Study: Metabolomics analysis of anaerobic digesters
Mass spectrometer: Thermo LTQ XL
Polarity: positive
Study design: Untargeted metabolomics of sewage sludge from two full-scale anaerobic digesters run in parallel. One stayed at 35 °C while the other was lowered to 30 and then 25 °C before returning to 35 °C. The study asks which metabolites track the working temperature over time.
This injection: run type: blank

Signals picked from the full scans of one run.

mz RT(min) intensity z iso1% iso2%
123.091 12.50 3.4e5 - - -
593.201 12.50 1.0e4 - - -
165.116 12.50 9.3e3 - - -
286.136 12.50 9.1e3 - - -
59.073 12.50 7.8e3 - - -
100.112 12.50 6.6e3 - - -
98.975 12.52 1.0e4 - - -
137.943 12.52 5.6e3 - - -
305.087 12.53 1.2e4 - - -
166.114 12.53 1.0e4 - - -
286.107 12.55 4.5e4 - - -
288.117 12.55 2.8e4 - - -
311.095 12.55 9.2e3 - - -
112.895 12.56 4.4e4 - - -
151.096 12.56 1.4e4 - - -
277.105 12.56 1.1e4 - - -
458.636 12.56 8.6e3 - - -
79.991 12.58 1.2e4 - - -
164.080 12.59 1.1e4 - - -
123.091 12.61 3.7e5 - - -
168.122 12.61 9.7e3 - - -
655.380 12.61 8.0e3 - - -
302.305 12.61 7.2e3 - - -
164.119 12.62 1.3e4 - - -
507.328 12.62 1.0e4 - - -
612.358 12.62 9.0e3 - - -
217.049 12.62 8.5e3 - - -
375.016 12.62 8.0e3 - - -
330.337 12.64 8.3e3 - - -
130.058 12.64 5.5e3 - - -
324.075 12.65 2.7e4 - - -
324.079 12.65 1.6e4 - - -
455.348 12.65 1.2e4 - - -
327.070 12.65 9.6e3 - - -
123.091 12.67 3.7e5 - - -
458.347 12.67 2.1e4 - - -
571.219 12.67 1.2e4 - - -
467.124 12.67 1.1e4 - - -
286.137 12.67 9.0e3 - - -
178.125 12.68 5.4e4 - - -
